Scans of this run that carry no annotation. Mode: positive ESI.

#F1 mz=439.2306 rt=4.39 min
107.0800:6 137.0943:5 141.0929:5 155.1011:9 179.0508:5 183.1045:5 211.1700:6 219.1116:6 221.1230:5 225.1904:9 232.1196:5 310.1117:6 332.1638:5 367.2442:5 381.2125:7 389.2516:6 415.1434:5 424.2327:7 436.2643:6 437.2228:11 437.2714:11 439.2331:100

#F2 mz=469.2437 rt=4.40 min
93.0671:8 99.0416:11 123.0402:14 133.0766:9 157.0708:7 169.1309:7 183.1083:8 201.1689:7 209.0392:7 221.1394:7 227.1295:11 229.0899:7 246.9975:7 247.1380:9 277.1448:7 280.1956:7 315.1127:7 399.6746:7 443.1943:7 466.2679:8 467.2526:11 469.2419:100

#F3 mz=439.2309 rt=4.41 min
95.0505:6 111.0711:7 133.0862:7 135.1174:9 139.1264:7 157.1261:9 179.0972:6 193.1041:11 211.1170:7 214.1147:10 229.1352:8 264.1788:7 267.1151:12 312.1289:12 321.2321:7 342.2246:8 414.1513:7 436.2710:22 436.3220:9 437.2138:12 437.2638:21 439.2278:100

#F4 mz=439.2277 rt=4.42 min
87.0604:6 89.0587:6 117.0703:5 189.1641:5 197.0497:4 207.1339:4 225.0061:5 232.0450:5 235.1747:5 237.1338:6 246.1488:5 251.1281:6 299.7990:5 303.1048:4 340.6855:5 350.2477:5 380.1345:5 405.1301:5 430.7195:5 436.2672:8 437.2498:12 439.2322:100

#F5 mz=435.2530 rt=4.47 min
96.0882:18 97.1036:16 165.0497:17 166.0886:20 177.1002:16 193.0307:18 200.8826:18 201.0405:15 217.1339:17 227.1227:42 233.1068:18 245.1469:20 275.0487:17 277.1725:15 279.0932:17 286.1264:18 335.1507:20 361.2289:21 378.0844:16 416.2187:17 426.2015:26 433.2596:100

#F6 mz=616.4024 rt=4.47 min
133.0843:32 212.9104:36 227.9236:60 245.9393:58 247.9297:39 267.9438:49 269.9386:31 287.9506:47 291.9364:31 309.9504:33 329.9604:43 331.9541:59 332.9298:31 349.9625:32 351.9616:37 393.9686:98 415.9714:36 455.9847:39 475.9973:51 477.9839:79 540.0023:100 558.0155:45

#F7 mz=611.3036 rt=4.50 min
111.0827:11 121.0638:11 133.0813:14 147.0894:13 151.1059:11 205.0947:13 212.9975:12 227.1200:12 267.0975:11 272.1574:11 285.1064:20 331.2021:15 338.1101:19 340.1985:15 421.1713:11 427.2303:13 592.2233:15 597.3308:14 608.3106:19 609.3375:86 609.6862:17 611.3030:100

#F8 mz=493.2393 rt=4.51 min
103.0712:3 182.0624:3 184.0762:3 195.1224:3 209.1559:3 245.1403:3 249.1095:14 259.0806:4 265.1409:3 267.1206:3 305.1338:4 306.1530:4 321.1289:4 413.1268:3 432.2469:4 457.2930:5 477.2831:3 490.2466:3 490.2805:4 491.2533:15 491.2970:13 493.2424:100

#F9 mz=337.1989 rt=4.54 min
109.1010:11 119.0767:9 125.0890:11 130.0601:9 138.1058:15 139.1103:11 147.0437:10 164.0407:10 171.0061:9 173.1036:16 183.0416:8 183.0843:9 184.0664:9 255.1037:9 296.1425:9 317.0600:12 318.0788:9 319.0128:12 319.1613:12 335.1880:31 335.2178:100 337.1998:89

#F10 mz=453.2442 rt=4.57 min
82.0741:6 125.0616:5 163.1188:5 197.0463:5 217.1571:6 247.1439:5 275.2282:7 283.1189:7 285.0181:10 287.0623:11 291.1552:7 372.2955:5 376.0771:6 399.2370:6 412.1193:5 418.2301:5 433.2529:12 433.2990:9 450.3165:6 451.2260:22 451.2698:33 453.2461:100

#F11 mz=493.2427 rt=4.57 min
99.0439:4 124.0748:3 135.1113:3 153.0921:7 167.0652:6 172.9877:3 177.0627:3 206.0951:4 226.1269:4 227.1301:5 276.1556:3 277.1788:3 286.1476:3 293.1765:4 305.6653:4 325.1478:3 357.1983:3 458.1045:3 475.3488:4 491.2537:8 491.2988:9 493.2422:100

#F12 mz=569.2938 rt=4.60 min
89.0565:6 111.0447:5 133.0864:10 184.0702:6 198.1341:5 227.1272:8 267.1120:5 289.0417:5 302.2328:5 378.1516:5 381.2097:6 383.2033:5 395.2037:14 405.2358:5 553.3317:6 555.2949:5 565.9996:5 566.2764:7 566.3811:14 567.3221:6 567.3721:8 569.2910:100

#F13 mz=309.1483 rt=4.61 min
85.0330:5 121.0652:6 122.0723:6 133.0643:12 137.0550:10 145.0605:6 161.0529:6 162.0609:11 167.0853:5 170.9958:5 185.0938:8 202.1013:6 207.0796:11 210.1256:6 214.0616:10 224.0875:5 229.0851:6 235.0712:12 277.1179:6 293.2052:7 307.1977:10 309.1507:100

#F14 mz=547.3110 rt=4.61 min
125.0941:22 171.0997:24 189.1125:31 190.1132:19 199.1066:22 213.1055:29 227.1281:100 245.1350:27 305.1315:23 341.1967:32 355.2104:25 359.2017:38 369.2245:43 373.1972:19 374.2367:19 387.2084:25 387.2403:32 388.2057:23 401.2313:21 511.2861:44 529.2993:41 545.2811:29

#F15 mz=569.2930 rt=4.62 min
113.0581:4 123.0523:4 151.0855:4 151.1109:5 173.0974:3 177.1118:7 178.0928:4 181.1207:4 183.0577:4 188.1037:4 227.1329:8 233.1175:4 275.1980:4 381.1914:7 415.2339:8 471.1910:4 517.3230:5 517.5573:4 553.3309:5 566.3701:16 567.3099:17 569.2926:100

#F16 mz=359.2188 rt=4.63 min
99.9279:5 134.0675:5 137.0973:7 158.9767:5 172.1045:5 202.1642:4 214.9995:4 227.1273:5 235.0945:4 240.1871:4 253.0535:4 268.1173:9 271.0612:4 297.1624:5 299.2712:4 308.0203:5 314.2268:4 323.1944:10 326.1601:4 357.2093:12 357.2583:24 359.2160:100

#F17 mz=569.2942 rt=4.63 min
87.0425:10 123.0367:10 143.0692:9 151.0738:9 177.1118:10 178.1197:9 207.1027:10 227.1282:11 251.1241:12 267.0709:12 267.1129:10 277.0940:8 324.1595:14 381.1906:19 409.2160:10 477.2692:9 495.9134:10 566.3561:10 566.4082:10 566.4598:13 567.3127:27 569.2883:100

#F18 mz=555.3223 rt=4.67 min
115.0752:8 218.0208:4 234.1311:4 244.1177:4 245.1502:5 249.1457:5 291.1911:6 298.1301:4 304.1190:4 309.1592:6 371.2407:4 373.2349:4 395.2069:10 423.8604:4 449.2820:4 517.3268:4 521.9714:6 539.3211:4 553.2631:9 553.3307:8 553.5756:4 555.3142:100

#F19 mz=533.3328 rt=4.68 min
125.0941:22 157.0831:21 177.1106:26 189.1129:17 217.1417:19 227.1283:18 231.1233:25 245.1369:22 309.1834:14 345.2258:29 355.2105:23 359.2407:32 369.2267:23 373.2223:48 374.2202:20 387.2410:43 497.3061:35 498.3129:14 515.3193:100 516.3255:23 518.3252:15 531.2927:50

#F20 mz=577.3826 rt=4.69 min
89.0585:17 133.0831:19 133.1050:13 139.0737:18 149.0936:13 157.0851:13 168.1082:13 171.1009:24 211.0951:14 214.1175:19 227.1254:16 369.1870:21 383.1793:14 383.2043:19 387.2218:21 388.1973:15 401.2206:21 539.2886:42 557.2939:14 574.3744:14 575.3250:41 577.3789:100

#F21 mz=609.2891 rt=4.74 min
89.0555:8 99.0404:6 121.0634:7 137.0621:5 173.1147:5 177.1157:9 209.0435:7 209.1388:6 227.0592:13 245.0651:7 246.1444:6 421.1765:6 423.1979:6 429.0093:7 435.1969:6 569.2985:6 605.3653:6 606.2997:8 606.3278:7 606.4216:8 607.3471:8 609.2874:100

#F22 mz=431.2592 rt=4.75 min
93.0723:6 114.0517:8 119.0745:7 133.0629:44 141.0917:6 161.0960:5 222.0022:7 236.1298:6 246.0901:7 247.1703:9 249.1880:7 251.2095:7 253.1324:7 275.1710:7 354.0854:6 356.0738:6 361.7823:6 378.2598:6 393.3127:6 429.2339:15 429.2801:12 431.2575:100

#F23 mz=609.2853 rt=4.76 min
89.0574:13 115.0707:9 124.0810:15 146.1082:9 165.0860:10 168.1078:11 177.1148:22 210.0834:14 221.1356:12 233.0732:9 245.0717:13 263.0836:14 379.1770:9 383.2463:9 421.1859:11 423.2007:10 497.2619:10 591.3568:16 606.3660:10 607.3065:20 607.3533:23 609.2866:100

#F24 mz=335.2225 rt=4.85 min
89.0582:34 90.0569:5 119.0831:7 121.1001:16 167.1043:25 201.1237:10 201.1624:100 202.1679:11 223.0974:5 247.1698:30 253.1958:6 258.1923:5 271.2023:12 280.1119:5 295.1058:5 315.2364:5 317.2128:14 319.6594:6 326.1621:7 333.1709:5 333.2200:27 335.2184:65

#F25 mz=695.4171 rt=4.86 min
146.0547:4 146.0971:6 173.1194:4 256.1694:4 291.1354:4 312.0971:4 333.1660:4 333.2011:4 335.1271:3 341.1671:4 357.2053:6 358.2116:6 371.1879:4 415.2351:3 523.6579:4 563.3186:3 590.9869:4 692.4200:7 693.3102:4 693.3975:5 693.4393:5 695.4188:100

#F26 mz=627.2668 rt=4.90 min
89.0573:8 109.1020:7 133.0868:8 195.0410:7 203.0577:6 213.0426:13 221.1378:7 227.0605:14 227.1245:13 245.0664:9 415.9681:7 439.1668:14 453.1733:18 518.0306:6 523.2758:8 623.0389:16 624.0353:100 624.2987:11 625.0374:14 625.3071:15 625.3689:7 627.2733:52

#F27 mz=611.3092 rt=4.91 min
115.0731:3 137.0574:3 155.0983:5 173.1145:4 177.1145:3 211.0955:6 225.0795:3 227.1278:5 239.1294:3 287.1706:4 329.1416:4 341.3125:3 415.2315:3 423.1999:12 424.2026:5 437.2078:7 498.4824:3 608.3169:3 608.3559:5 609.3201:8 609.3666:9 611.3013:100

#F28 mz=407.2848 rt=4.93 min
95.0501:6 97.0454:5 97.0622:4 109.1041:4 112.9988:5 153.0155:5 163.0744:4 173.0923:5 189.0957:6 219.0834:6 261.1577:7 281.1226:6 289.0636:5 333.1646:6 367.1042:5 369.1779:5 369.2810:4 373.2504:4 374.3007:5 405.2256:17 405.2857:11 407.2891:100

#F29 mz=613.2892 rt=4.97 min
89.0571:20 101.0563:12 123.0421:13 177.1122:23 227.0596:33 227.1292:18 228.1342:11 245.0692:38 245.0981:11 263.0806:17 267.1031:9 277.1784:13 301.0986:23 319.1138:10 425.1819:68 426.1923:16 453.1819:32 455.2184:12 469.2441:12 597.3276:10 611.3083:43 613.2918:100

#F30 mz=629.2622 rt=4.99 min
80.0563:15 87.0600:11 89.0566:17 90.0606:11 131.0697:11 143.1051:12 166.0912:15 173.1197:18 213.0323:11 227.1286:21 243.0306:24 261.0422:61 262.0457:12 299.0567:41 317.0668:21 387.2420:19 441.1614:23 469.1480:21 626.3137:17 627.2864:20 627.3644:27 629.2623:100

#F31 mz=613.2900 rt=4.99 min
102.0651:15 115.0805:10 133.0834:29 147.0718:10 149.1333:9 171.1375:14 191.1279:11 212.1395:10 227.0576:16 227.1305:11 245.0673:25 283.0884:10 330.1967:14 410.2227:11 425.1846:20 426.1893:12 453.1807:16 565.3779:11 593.3523:12 610.3322:10 611.3096:52 613.2898:100

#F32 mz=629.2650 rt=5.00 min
89.0572:52 115.0686:34 124.0825:42 133.0826:100 177.1124:43 212.1446:34 225.0291:30 227.1305:74 243.0295:52 245.1347:40 261.0345:61 320.0101:30 375.1678:30 385.2406:36 429.2360:30 555.8455:30 609.3459:38 613.3475:33 615.3395:33 626.2803:30 627.2919:35 627.3487:62

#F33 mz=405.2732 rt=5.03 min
126.0986:9 131.0021:10 133.0864:9 147.0744:8 155.0041:8 157.0047:9 184.0721:10 186.9711:7 189.1353:9 197.0521:7 198.1283:8 223.0293:7 257.0536:12 287.1056:10 315.2243:14 329.1545:7 345.1354:11 351.1778:9 356.0981:7 371.6887:8 375.2119:10 405.2722:100

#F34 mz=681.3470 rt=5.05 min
89.0577:12 133.0856:9 201.1287:7 206.1305:8 267.1198:6 270.2353:9 279.1832:7 295.1560:7 323.2079:6 397.2244:8 398.6744:6 404.1477:8 437.2048:9 493.2307:8 555.5449:7 604.4423:8 647.4190:7 669.3969:7 678.3929:12 679.3619:10 679.4573:38 681.3457:100

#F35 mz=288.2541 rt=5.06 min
83.0829:6 88.0755:29 106.0853:100 107.0876:8 151.0785:6 163.1246:4 175.1254:3 227.2030:26 270.2544:5 288.2551:54

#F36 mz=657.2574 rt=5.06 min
89.0585:10 133.0849:12 225.0196:28 227.1277:49 228.1270:10 243.0316:33 244.0341:7 259.0468:7 261.0414:55 262.0491:7 279.0487:6 299.0564:14 310.2346:6 413.1200:13 415.2286:8 469.1532:72 470.1594:11 471.2692:10 487.1507:9 654.3436:8 655.3348:8 657.2579:100

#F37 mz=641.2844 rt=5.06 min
89.0568:13 123.0798:6 144.0765:6 171.1029:8 210.0605:7 227.0573:28 227.1279:36 239.0978:6 245.0711:57 263.0786:15 267.0937:6 327.1786:7 397.1531:9 415.1592:11 453.1782:49 454.1813:13 471.1903:23 472.1911:7 625.3186:8 638.3838:9 639.3543:18 641.2841:100

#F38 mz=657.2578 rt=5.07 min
117.0890:19 125.0962:11 133.0849:12 225.0212:39 227.1307:66 242.0374:9 243.0296:58 244.0363:11 245.1435:11 253.1588:10 261.0402:81 262.0436:13 317.0647:19 413.1232:26 414.1255:11 415.2253:9 469.1540:74 470.1500:22 655.2545:17 655.3217:19 655.3645:22 657.2608:100

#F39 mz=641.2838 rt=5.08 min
89.0600:16 133.0852:13 171.1177:8 175.1011:7 177.1131:8 209.0533:11 210.0590:7 227.0602:24 227.1262:35 231.0617:10 245.0709:35 263.0861:9 283.0797:11 319.1050:8 366.1833:9 453.1765:36 454.1876:10 471.1973:8 492.2895:8 638.3392:9 639.3210:7 641.2856:100

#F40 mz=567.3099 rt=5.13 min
89.0571:22 117.0922:9 133.0891:9 143.0897:7 145.0854:8 177.1042:9 195.1170:8 247.1022:8 255.9603:8 308.7531:8 327.1527:9 378.8976:8 402.2208:13 407.2065:12 479.2955:10 502.1491:9 526.2954:10 551.3212:13 564.3633:24 565.3169:9 565.3727:27 567.3132:100

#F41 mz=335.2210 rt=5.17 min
123.1140:9 151.0994:7 153.0870:9 175.1062:6 179.1060:10 207.1684:7 219.1744:8 227.1239:8 227.9704:7 231.0598:13 238.9581:11 263.2347:11 280.8376:11 301.0952:9 305.1551:9 317.0587:9 318.0283:8 331.1837:11 333.1780:20 333.1952:25 333.2893:14 335.2171:100

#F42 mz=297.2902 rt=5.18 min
91.0493:5 93.0259:6 95.0857:9 99.0670:6 99.9846:5 140.9835:6 141.0505:5 153.1283:6 167.9587:5 179.1047:5 187.1097:8 223.0636:6 229.1097:9 233.1003:5 250.7552:6 253.2742:6 266.1565:5 277.2216:8 279.1933:6 279.2262:8 295.2268:6 297.2898:100

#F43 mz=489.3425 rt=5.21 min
96.0897:11 133.0874:24 153.0763:12 165.0737:11 179.1440:14 198.1406:14 201.0873:12 252.1624:13 314.1574:15 331.0044:11 334.1741:15 341.1719:11 343.2063:12 370.2462:12 427.2712:12 456.7527:14 468.2423:17 486.3921:11 487.2498:28 487.3012:19 487.3398:18 489.3416:100

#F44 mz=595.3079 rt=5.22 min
89.0606:8 117.0901:5 133.0813:5 139.1110:4 177.1115:7 181.0892:8 191.1260:9 250.1545:10 309.1631:5 312.1000:4 315.1685:4 360.7040:4 371.2003:5 374.2599:4 385.2105:4 407.2054:9 465.2481:4 522.3234:5 579.3391:5 592.3514:5 593.3260:18 595.3067:100

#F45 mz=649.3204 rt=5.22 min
89.0592:24 115.0744:20 139.0829:12 155.0997:10 171.0606:10 189.0902:10 235.0945:12 240.1301:9 253.1079:12 293.1920:9 301.0763:9 337.1023:16 378.0927:9 415.2302:10 423.2153:13 461.2113:19 480.0202:9 630.4175:15 646.3850:16 647.4021:31 647.7250:10 649.3218:100

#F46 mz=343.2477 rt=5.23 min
95.0888:7 99.0792:14 109.0961:19 111.1165:10 123.0743:7 125.0959:14 127.1278:11 139.1093:9 143.1104:16 151.1144:7 197.0840:9 197.1158:10 222.8755:7 229.0374:8 243.0383:9 299.0562:10 299.1260:10 323.3054:14 325.2553:17 326.2475:12 341.2143:10 343.2498:100

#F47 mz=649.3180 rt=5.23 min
87.0420:8 89.0581:14 93.0651:9 102.0659:7 133.0822:14 149.0922:9 231.1494:7 249.1119:9 283.1786:7 305.0972:8 335.2188:12 337.1009:10 383.2344:7 461.2176:13 475.2294:9 542.5034:7 633.8575:10 646.3857:9 647.3197:12 647.3990:8 647.7279:12 649.3181:100

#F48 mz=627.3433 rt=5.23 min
89.0572:10 124.0769:10 133.0867:12 149.1040:8 153.0939:9 155.0974:9 171.1015:9 177.1233:8 189.1130:9 213.1066:11 227.1306:31 229.9249:10 398.2217:9 401.2143:10 439.2416:8 609.3227:12 610.3305:11 611.3443:11 623.0336:10 624.0367:100 625.0370:13 625.3147:22

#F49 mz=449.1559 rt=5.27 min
124.9327:12 131.0828:14 141.0668:12 187.1733:12 199.1499:15 227.1625:16 247.1513:12 258.9856:14 262.1054:12 323.1420:14 383.0973:19 385.1127:13 403.1173:20 407.1772:13 426.1404:100 427.1467:39 428.1403:31 444.1485:86 445.1577:14 446.1485:30 446.7742:13 447.2911:25

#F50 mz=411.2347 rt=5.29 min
107.0844:8 115.9573:5 119.0839:6 139.1451:5 144.9196:5 157.1603:6 163.1163:6 167.0631:5 201.1543:6 245.0487:9 296.0825:5 311.2493:6 313.1735:7 332.1431:5 355.1783:8 371.1863:5 373.3478:5 380.7168:5 393.3505:12 409.2559:6 409.2928:10 411.2375:100

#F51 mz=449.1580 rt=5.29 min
99.0777:12 137.0951:13 179.1093:12 205.0155:11 213.0947:11 227.0426:12 284.1219:11 367.1027:14 383.0990:13 385.1262:21 408.1254:26 421.1416:24 426.1419:100 427.1475:18 428.1439:16 433.3436:11 444.1505:84 445.1567:12 446.1523:19 446.8107:16 447.2693:16 447.3094:13

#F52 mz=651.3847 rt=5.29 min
102.0645:17 133.0882:20 135.1129:10 146.0943:12 177.1169:17 209.1295:15 237.1612:11 265.1653:11 337.2238:11 349.2128:12 375.1953:13 449.2650:12 452.2221:11 461.2180:13 463.2801:26 638.6924:9 648.0667:11 648.4138:14 649.3414:24 649.3934:21 649.4513:24 651.3822:100

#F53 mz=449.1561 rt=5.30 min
365.0797:10 367.1105:11 370.1946:11 381.0735:10 385.1148:22 387.1585:10 403.1198:10 408.1262:20 421.1380:29 422.1500:11 426.1374:100 427.1414:24 428.1447:13 429.2877:10 435.3313:10 444.1455:86 445.1529:16 446.1496:15 446.2275:14 446.7789:12 447.2814:22 449.1605:13

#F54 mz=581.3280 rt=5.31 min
89.0566:10 101.0603:6 133.0846:6 173.0962:6 211.0954:7 227.1343:9 232.1386:7 259.0672:6 299.1705:6 317.2150:6 349.2045:7 354.4310:6 381.2149:8 387.2202:6 393.2106:7 454.3002:6 512.3896:6 570.3494:6 578.3383:18 579.3185:17 579.3531:28 581.3297:100

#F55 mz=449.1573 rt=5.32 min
135.0818:10 164.9653:11 194.9757:12 295.1363:15 308.7277:14 367.1038:15 381.0800:12 383.1358:13 385.1039:22 401.1425:10 403.1263:23 415.5013:11 421.1455:35 426.1377:100 426.9574:10 427.1444:22 428.1711:11 429.1426:13 433.3571:21 444.1501:63 445.1642:14 447.2654:30

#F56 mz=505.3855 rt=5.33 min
89.0586:3 161.0894:4 181.1299:3 182.0585:5 183.0663:4 225.0991:31 226.1019:5 282.2788:4 350.3161:97 351.3192:30 422.1624:3 441.2435:3 503.3545:17 505.3842:100

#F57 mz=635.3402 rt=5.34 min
89.0568:6 115.0729:10 171.1031:7 190.1211:4 200.0978:5 227.1321:8 275.0748:5 317.1891:5 318.3001:5 319.2257:9 345.8603:4 387.1927:5 409.2115:10 447.2368:10 475.2334:4 534.3947:4 617.3802:4 632.3646:4 633.2969:6 633.3600:9 633.4337:6 635.3436:100

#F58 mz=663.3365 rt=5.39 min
99.0772:3 131.0897:3 161.0909:4 184.0698:6 211.0960:3 227.2035:3 238.1529:3 245.1369:3 249.1118:6 369.1440:3 416.2236:3 426.1594:3 437.2174:3 455.2733:3 475.2285:11 476.2304:4 487.3337:5 647.4105:3 660.4032:3 661.3541:6 661.4191:8 663.3328:100

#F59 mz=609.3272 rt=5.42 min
133.0839:6 166.0869:3 173.1179:3 187.1261:2 227.1282:2 277.1058:3 369.8942:3 399.2408:5 401.2314:3 415.2333:3 421.2158:7 426.3428:2 427.3563:4 437.2184:5 447.2588:4 573.2954:3 575.2489:3 606.3531:5 607.3154:4 607.3741:9 607.4108:11 609.3248:100

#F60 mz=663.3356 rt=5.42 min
87.0590:10 89.0602:19 184.0702:15 249.1109:17 268.1496:10 293.1169:9 335.1599:14 349.2002:12 368.2271:13 417.2379:9 420.2059:11 421.2239:12 475.2259:16 497.1920:10 570.9785:9 585.3840:11 613.6012:11 649.0605:9 660.3740:9 660.4329:14 661.3553:12 663.3378:100
